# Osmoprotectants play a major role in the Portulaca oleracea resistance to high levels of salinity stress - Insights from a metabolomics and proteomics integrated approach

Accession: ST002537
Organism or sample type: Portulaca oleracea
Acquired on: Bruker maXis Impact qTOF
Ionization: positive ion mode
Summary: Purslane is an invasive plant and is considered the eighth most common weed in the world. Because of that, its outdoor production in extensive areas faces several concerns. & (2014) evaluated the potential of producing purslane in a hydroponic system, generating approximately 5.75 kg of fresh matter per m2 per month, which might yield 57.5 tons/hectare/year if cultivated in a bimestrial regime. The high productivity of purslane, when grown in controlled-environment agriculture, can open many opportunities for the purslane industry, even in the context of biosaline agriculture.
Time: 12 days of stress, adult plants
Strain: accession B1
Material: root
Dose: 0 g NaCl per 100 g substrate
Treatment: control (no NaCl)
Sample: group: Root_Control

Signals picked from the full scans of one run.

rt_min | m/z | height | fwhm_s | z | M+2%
1.90 | 310.3 | 2.3e4 | 3 | 1 | 3
1.90 | 294.9 | 3.2e3 | 3 | - | -
1.92 | 307.2 | 2.6e3 | 11 | - | -
1.98 | 336.3 | 6.1e3 | 5 | 1 | -
2.02 | 294.9 | 3.1e3 | 7 | - | -
2.04 | 391.3 | 1.7e4 | 6 | 1 | -
2.04 | 429.2 | 1.6e4 | 6 | 1 | 12
2.05 | 413.3 | 2.0e4 | 7 | 1 | 6
2.08 | 323.1 | 2.7e3 | 13 | 1 | -
2.09 | 294.9 | 3.0e3 | 5 | - | -
2.09 | 371.3 | 3.0e3 | 8 | - | -
2.17 | 371.3 | 2.9e3 | 4 | - | -
2.19 | 712.5 | 3.2e3 | 6 | 1 | -
2.20 | 338.3 | 2.4e5 | 1 | 1 | 6
2.21 | 321.3 | 2.5e4 | 2 | - | -
2.22 | 305.1 | 4.3e3 | 17 | - | -
2.22 | 312.3 | 4.4e3 | 5 | - | -
2.22 | 323.1 | 2.6e3 | 4 | - | -
2.25 | 338.3 | 6.9e5 | 3 | 1 | 3
2.25 | 675.7 | 4.6e4 | 5 | 1 | 15
2.26 | 697.7 | 1.2e4 | 5 | 1 | 15
2.26 | 294.9 | 2.6e3 | 2 | - | -
2.27 | 338.3 | 7.8e5 | 2 | - | -
2.27 | 360.3 | 1.6e5 | 4 | 1 | 3
2.27 | 376.3 | 4.4e4 | 6 | 1 | 12
2.27 | 321.3 | 3.2e4 | 4 | 1 | 7
2.27 | 303.3 | 7.0e3 | 6 | 1 | -
2.30 | 338.3 | 4.4e5 | 2 | - | -
2.31 | 371.3 | 2.8e3 | 20 | - | -
2.34 | 294.9 | 2.6e3 | 3 | - | -
2.37 | 852.6 | 2.9e3 | 6 | 1 | -
2.38 | 585.4 | 5.3e3 | 28 | - | -
2.39 | 309.3 | 3.0e3 | 4 | 1 | -
2.39 | 419.3 | 2.7e3 | 13 | - | -
2.42 | 457.3 | 2.5e3 | 16 | 1 | -
2.42 | 715.5 | 2.9e3 | 4 | - | -
2.44 | 688.5 | 3.1e3 | 6 | 1 | -
2.44 | 778.5 | 3.0e3 | 6 | - | -
2.46 | 714.5 | 7.1e3 | 7 | 1 | 16
2.47 | 797.5 | 3.5e3 | 2 | 1 | -
2.49 | 447.3 | 3.7e3 | 188 | - | -
2.51 | 797.5 | 4.5e3 | 5 | 1 | 26
2.52 | 792.6 | 3.0e3 | 6 | 1 | 26
2.58 | 427.4 | 4.6e3 | 6 | 1 | -
2.60 | 937.6 | 2.6e3 | 7 | - | -
2.62 | 323.1 | 3.2e3 | 17 | - | -
2.66 | 395.4 | 1.3e4 | 3 | - | -
2.66 | 963.6 | 2.9e3 | 7 | 1 | 30
2.67 | 340.4 | 3.5e3 | 2 | - | -
2.67 | 593.5 | 2.6e3 | 7 | 1 | -
2.69 | 613.4 | 1.2e4 | 8 | 1 | 18
2.70 | 597.4 | 2.0e4 | 7 | 1 | -
2.70 | 395.4 | 1.7e4 | 3 | 1 | -
2.70 | 592.5 | 6.6e3 | 7 | - | -
2.70 | 340.4 | 4.9e3 | 2 | - | -
2.71 | 294.9 | 2.6e3 | 7 | - | -
2.72 | 383.4 | 1.5e4 | 7 | 1 | -
2.72 | 580.5 | 5.0e3 | 6 | 1 | -
2.72 | 585.4 | 1.7e4 | 6 | 1 | 12
2.74 | 601.4 | 9.9e3 | 8 | 1 | 18
2.75 | 690.5 | 9.5e3 | 8 | 1 | 15
2.75 | 695.5 | 2.8e3 | 7 | - | -
2.77 | 366.4 | 8.6e3 | 7 | 1 | -
2.77 | 1195.8 | 3.1e3 | 7 | - | -
2.78 | 780.6 | 1.5e4 | 9 | 1 | -
2.79 | 1194.8 | 4.2e3 | 7 | - | -
2.80 | 311.3 | 2.7e3 | 6 | - | -
2.81 | 427.4 | 3.9e3 | 8 | 1 | -
2.85 | 815.5 | 2.7e3 | 7 | 1 | -
2.86 | 799.5 | 4.9e3 | 7 | 1 | 20
2.87 | 794.6 | 2.7e3 | 8 | - | -
2.89 | 465.3 | 2.7e3 | 7 | 1 | -
2.90 | 939.6 | 7.1e3 | 3 | - | -
2.90 | 617.4 | 3.6e3 | 9 | 1 | -
2.90 | 546.5 | 3.0e3 | 7 | 1 | -
2.90 | 409.4 | 2.6e3 | 3 | - | -
2.91 | 595.5 | 4.7e3 | 7 | - | -
2.92 | 599.4 | 3.0e4 | 9 | 1 | -
2.92 | 397.4 | 3.0e4 | 6 | - | -
2.92 | 615.4 | 1.9e4 | 9 | - | -
2.92 | 1175.9 | 2.9e3 | 7 | 1 | -
2.93 | 594.5 | 1.1e4 | 8 | - | -
2.93 | 1175.9 | 2.9e3 | 7 | - | -
2.94 | 601.4 | 3.6e3 | 8 | - | -
2.94 | 415.4 | 3.2e3 | 2 | - | -
2.95 | 939.6 | 9.6e3 | 4 | 1 | 23
2.95 | 616.4 | 8.2e3 | 9 | - | -
2.95 | 934.6 | 6.5e3 | 7 | 1 | 27
2.95 | 323.1 | 2.6e3 | 6 | - | -
2.96 | 397.4 | 2.9e4 | 4 | 1 | -
2.97 | 413.3 | 3.3e3 | 7 | - | -
2.98 | 429.4 | 6.9e3 | 5 | - | -
2.98 | 415.4 | 5.5e3 | 3 | - | -
2.99 | 425.3 | 6.3e3 | 7 | 1 | -
3.00 | 294.9 | 2.7e3 | 4 | 1 | -
3.02 | 415.4 | 6.1e3 | 2 | 1 | -
3.03 | 429.4 | 8.7e3 | 4 | 1 | -
3.04 | 469.4 | 3.5e3 | 6 | - | -
3.05 | 449.3 | 2.5e3 | 7 | 1 | -
3.06 | 427.4 | 1.5e4 | 7 | 1 | -
